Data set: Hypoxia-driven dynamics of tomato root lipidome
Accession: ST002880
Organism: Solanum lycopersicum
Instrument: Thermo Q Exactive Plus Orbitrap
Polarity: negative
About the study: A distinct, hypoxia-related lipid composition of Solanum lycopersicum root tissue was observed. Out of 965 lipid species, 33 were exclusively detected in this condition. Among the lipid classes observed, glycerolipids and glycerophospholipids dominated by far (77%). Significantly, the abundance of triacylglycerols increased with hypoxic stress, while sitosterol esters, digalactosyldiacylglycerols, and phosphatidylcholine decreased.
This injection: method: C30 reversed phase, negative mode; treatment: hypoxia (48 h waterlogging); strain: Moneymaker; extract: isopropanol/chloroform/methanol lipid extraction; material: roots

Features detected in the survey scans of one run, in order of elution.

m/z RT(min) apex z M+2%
912.6391 18.73 6.6e4 1 -
844.6517 18.76 3.3e5 1 14
846.6231 18.76 2.4e5 1 15
127.0387 18.76 1.1e5 - -
996.7072 18.78 7.8e4 1 -
111.0074 18.78 6.8e4 - -
906.6437 18.78 5.8e4 - -
609.5576 18.81 3.2e5 1 9
113.0231 18.81 2.7e5 - -
677.5444 18.81 1.8e5 1 -
723.5352 18.81 1.6e5 1 -
115.9595 18.81 6.4e4 - -
226.9780 18.84 5.2e5 - -
100.9245 18.84 3.2e5 - -
303.8984 18.84 9.5e4 1 -
199.8503 18.84 8.4e4 - -
251.8852 18.84 7.4e4 - -
115.9235 18.84 7.1e4 - -
329.9015 18.84 5.4e4 - -
146.9265 18.86 8.7e4 - -
874.6625 18.89 5.3e5 1 19
942.6492 18.89 5.8e4 1 -
112.9803 18.92 2.1e5 - -
814.5964 18.92 6.1e4 - -
410.8426 18.92 6.0e4 - -
258.9007 18.97 4.1e5 - -
782.5705 18.97 3.7e5 1 13
200.8582 18.97 2.4e5 - -
146.9220 18.97 2.2e5 - -
112.9451 18.97 1.9e5 - -
261.9141 18.97 1.5e5 - -
112.9976 18.97 9.3e4 - -
259.9007 18.97 8.9e4 - -
135.8935 18.97 7.9e4 - -
124.9900 18.97 6.9e4 - -
763.5151 18.97 6.6e4 - -
158.9087 18.97 6.2e4 - -
988.6392 18.97 5.7e4 - -
837.5882 18.97 5.7e4 - -
173.8681 18.97 5.6e4 - -
136.8904 19.00 1.7e5 - -
695.5276 19.00 5.6e4 - -
157.8999 19.02 7.0e4 - -
113.0236 19.05 2.3e5 - -
849.5885 19.08 1.7e5 1 -
946.6905 19.08 1.3e5 1 -
158.9812 19.08 8.2e4 - -
796.6320 19.08 5.3e4 - -
910.6234 19.10 1.9e5 1 15
796.5864 19.10 1.8e5 1 -
956.6133 19.10 1.6e5 1 19
158.8920 19.10 8.3e4 - -
724.5708 19.10 6.4e4 - -
832.6079 19.10 5.5e4 - -
112.9801 19.13 2.2e5 - -
127.0387 19.21 9.4e4 - -
146.9220 19.24 2.1e5 - -
112.9976 19.24 1.0e5 - -
919.5003 19.24 8.6e4 - -
223.0279 19.24 5.1e4 - -
239.0594 19.26 1.1e5 - -
668.5838 19.26 9.8e4 1 -
313.0786 19.26 8.8e4 - -
113.0241 19.29 1.2e5 - -
165.0398 19.29 1.0e5 - -
736.5709 19.29 7.2e4 1 -
839.6253 19.29 5.0e4 - -
145.0494 19.32 4.3e5 - -
115.9607 19.32 5.1e4 - -
112.9803 19.35 2.1e5 - -
158.9678 19.35 8.0e4 - -
758.5706 19.35 6.0e4 - -
251.8852 19.37 7.0e4 - -
868.6076 19.37 6.7e4 1 -
112.9457 19.40 1.9e5 - -
330.8570 19.40 6.7e4 - -
333.8559 19.40 6.2e4 - -
872.6379 19.43 1.4e5 1 -
158.9812 19.43 7.0e4 - -
115.9152 19.43 7.0e4 - -
115.8787 19.43 6.5e4 - -
158.9095 19.43 5.9e4 - -
194.8825 19.43 5.5e4 - -
874.6631 19.45 3.4e5 1 17
854.5913 19.45 3.2e5 1 -
162.8923 19.45 2.8e5 - -
158.8921 19.45 1.0e5 - -
583.1361 19.45 9.8e4 1 -
822.6014 19.45 6.6e4 1 -
942.6495 19.45 4.9e4 - -
206.8826 19.48 1.1e5 - -
180.8831 19.48 6.7e4 - -
115.9233 19.48 6.5e4 - -
884.6385 19.56 5.1e5 1 20
812.5715 19.56 5.1e5 1 16
112.9802 19.56 2.3e5 - -
112.9446 19.56 2.0e5 - -
112.9976 19.56 1.1e5 - -
652.5866 19.56 9.9e4 1 -
715.5844 19.56 6.2e4 - -
858.6670 19.56 6.0e4 - -
829.6053 19.56 5.2e4 - -
688.5654 19.59 8.7e4 - -
158.8920 19.61 1.0e5 - -
709.5621 19.61 6.2e4 - -
138.0184 19.64 2.8e5 1 -
111.0072 19.64 5.9e4 - -
856.6023 19.64 5.6e4 1 -
178.8825 19.67 5.4e4 - -
160.9344 19.69 7.8e4 - -
209.8492 19.69 6.9e4 - -
206.8501 19.69 5.5e4 - -
210.8481 19.72 6.3e4 - -
159.0393 19.72 5.7e4 - -
194.8530 19.72 5.0e4 - -
147.9200 19.75 1.8e5 - -
158.9811 19.75 6.7e4 - -
146.9222 19.77 2.3e5 - -
872.6383 19.80 4.8e5 1 17
112.9454 19.80 2.0e5 - -
856.6515 19.85 2.1e5 1 -
851.6040 19.85 1.2e5 1 20
577.4991 19.85 5.4e4 - -
111.0073 19.88 6.2e4 - -
145.0494 19.91 4.4e5 - -
112.9802 19.91 2.1e5 - -
826.5971 19.91 1.6e5 1 13
158.8920 19.91 7.9e4 - -
115.9148 19.91 5.1e4 - -
858.6648 19.94 9.4e4 1 -
113.0225 19.96 2.0e5 - -
332.8264 19.96 1.6e5 - -
331.8285 19.96 7.1e4 - -
158.9687 19.96 7.0e4 - -
113.0231 19.99 3.0e5 - -
158.9805 19.99 6.6e4 - -
784.5861 20.02 5.4e5 1 17
115.9234 20.02 6.5e4 - -
840.6122 20.02 5.1e4 - -
998.7218 20.04 2.2e5 1 -
127.0387 20.04 1.0e5 - -
212.8490 20.04 8.8e4 - -
146.9221 20.07 2.2e5 - -
769.5839 20.07 1.4e5 1 -
723.5782 20.10 2.4e5 1 -
112.9976 20.12 9.6e4 - -
202.9389 20.12 5.3e4 - -
644.1804 20.15 9.4e4 1 -
112.9802 20.18 2.3e5 - -
115.9152 20.18 5.9e4 - -
203.8830 20.20 7.6e4 - -
190.8875 20.23 2.3e5 - -
161.8929 20.23 1.2e5 - -
336.8556 20.23 9.4e4 - -
158.9817 20.23 6.6e4 - -
115.9234 20.23 6.2e4 - -
338.8575 20.23 5.5e4 - -
146.9221 20.26 2.3e5 - -
112.9457 20.26 2.0e5 - -
184.8889 20.26 1.5e5 - -
189.8881 20.26 1.1e5 - -
192.8896 20.26 1.1e5 - -
183.8970 20.26 9.8e4 - -
322.7975 20.26 7.2e4 - -
260.9162 20.26 6.4e4 - -
333.8249 20.26 5.0e4 - -
860.6385 20.28 2.1e5 1 19
856.6519 20.28 1.3e5 1 -
257.9084 20.28 7.8e4 - -
334.8546 20.28 7.6e4 - -
204.8819 20.28 7.6e4 - -
228.9053 20.28 7.6e4 - -
115.9606 20.28 5.9e4 - -
196.8538 20.28 5.7e4 - -
170.8322 20.28 5.1e4 - -
499.4155 20.28 5.1e4 - -
112.9874 20.31 2.1e5 - -
334.8235 20.31 7.9e4 - -
208.8847 20.31 5.0e4 - -
780.5971 20.34 2.3e5 1 -
712.6095 20.34 1.6e5 1 -
164.8944 20.34 1.2e5 - -
826.5874 20.34 1.1e5 1 -
158.8919 20.36 1.0e5 - -
138.0184 20.39 3.2e5 - -
187.8879 20.39 1.5e5 - -
290.8656 20.39 9.0e4 - -
284.8670 20.39 5.1e4 - -
220.8769 20.42 4.1e5 - -
224.8798 20.42 2.5e5 - -
146.9222 20.42 2.2e5 - -
129.0544 20.42 1.9e5 - -
188.8870 20.42 1.5e5 - -
186.8872 20.42 9.4e4 - -
218.8774 20.44 2.2e5 - -
221.8783 20.44 2.2e5 - -
415.2238 20.44 2.1e5 - -
160.9173 20.44 1.7e5 - -
158.8920 20.44 1.1e5 - -
115.9148 20.44 7.4e4 - -
